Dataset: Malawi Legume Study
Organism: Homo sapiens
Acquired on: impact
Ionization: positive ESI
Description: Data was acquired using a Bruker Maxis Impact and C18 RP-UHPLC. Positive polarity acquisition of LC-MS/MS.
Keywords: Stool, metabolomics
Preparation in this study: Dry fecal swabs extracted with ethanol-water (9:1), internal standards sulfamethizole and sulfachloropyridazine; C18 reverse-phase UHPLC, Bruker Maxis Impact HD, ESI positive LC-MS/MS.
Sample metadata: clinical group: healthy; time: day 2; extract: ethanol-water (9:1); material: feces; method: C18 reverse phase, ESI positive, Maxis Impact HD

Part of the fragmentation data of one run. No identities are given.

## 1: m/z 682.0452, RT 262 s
STRONG, over 30% | 89.0573, 133.0827, 166.0866, 177.1092, 188.1008, 210.1137, 221.1317, 679.0372, 679.2073, 679.3713, 679.5403
MEDIUM, 5 to 30% | 144.0740, 146.0912, 254.1371

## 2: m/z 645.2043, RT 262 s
STRONG, over 30% | 89.0573, 102.0646, 124.0783, 133.0828, 146.0912, 177.1088, 221.1351
MEDIUM, 5 to 30% | 80.0521, 87.0415, 155.0960, 166.0869, 168.1038, 199.1210, 265.1579

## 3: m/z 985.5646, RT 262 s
STRONG, over 30% | 89.0560, 124.0775, 133.0829, 177.1074
MEDIUM, 5 to 30% | 102.0630, 175.0941, 221.1298, 222.1324, 223.1422, 243.1423, 265.1546, 287.1670, 397.2372, 982.2742

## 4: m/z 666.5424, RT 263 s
STRONG, over 30% | 89.0577, 102.0660, 124.0787, 133.0833, 177.1096, 221.1355
MEDIUM, 5 to 30% | 80.0525, 87.0426, 146.0917, 155.0987, 166.0867, 168.1048, 199.1231, 243.1499

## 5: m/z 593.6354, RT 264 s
STRONG, over 30% | 89.0583, 102.0664, 124.0798, 133.0851, 146.0931, 155.0982, 177.1108
MEDIUM, 5 to 30% | 80.0534, 87.0429, 144.0765, 166.0895, 168.1065, 199.1243, 221.1365

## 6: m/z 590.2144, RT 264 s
STRONG, over 30% | 89.0584, 102.0667, 124.0799, 133.0847, 146.0933, 177.1107
MEDIUM, 5 to 30% | 80.0538, 87.0430, 117.0887, 155.0974, 166.0887, 168.1060, 199.1244, 221.1368

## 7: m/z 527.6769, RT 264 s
STRONG, over 30% | 80.0537, 89.0585, 102.0659, 124.0789, 133.0849, 146.0926, 155.0978, 177.1105
MEDIUM, 5 to 30% | 87.0418, 137.0615, 166.0893, 188.1048, 199.1262, 221.1364

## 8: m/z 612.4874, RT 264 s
STRONG, over 30% | 89.0584, 124.0798, 133.0848, 146.0932, 177.1119, 221.1364
MEDIUM, 5 to 30% | 80.0535, 87.0421, 102.0660, 155.0983, 166.0894, 168.1071, 188.1022, 199.1238

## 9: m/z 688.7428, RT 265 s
STRONG, over 30% | 89.0594, 124.0810, 133.0854, 177.1135, 221.1398
MEDIUM, 5 to 30% | 80.0541, 102.0670, 146.0939, 155.0993, 166.0894, 188.1069, 190.1198, 199.1272, 265.1668

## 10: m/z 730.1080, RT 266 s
STRONG, over 30% | 89.0591, 102.0677, 124.0804, 133.0858, 177.1129
MEDIUM, 5 to 30% | 87.0421, 146.0933, 166.0895, 168.1078, 188.1003, 199.1259, 210.1150, 221.1361, 243.1505

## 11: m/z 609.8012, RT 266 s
STRONG, over 30% | 89.0594, 102.0671, 124.0807, 133.0856, 155.1007, 177.1118
MEDIUM, 5 to 30% | 80.0546, 87.0427, 117.0902, 146.0937, 166.0879, 168.1082, 199.1273, 221.1382

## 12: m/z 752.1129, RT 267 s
STRONG, over 30% | 89.0594, 133.0850, 177.1113
MEDIUM, 5 to 30% | 124.0829, 134.0889, 164.1001, 166.0902, 168.1088, 199.1256, 221.1426, 295.8398, 324.1906, 661.0886, 745.5996
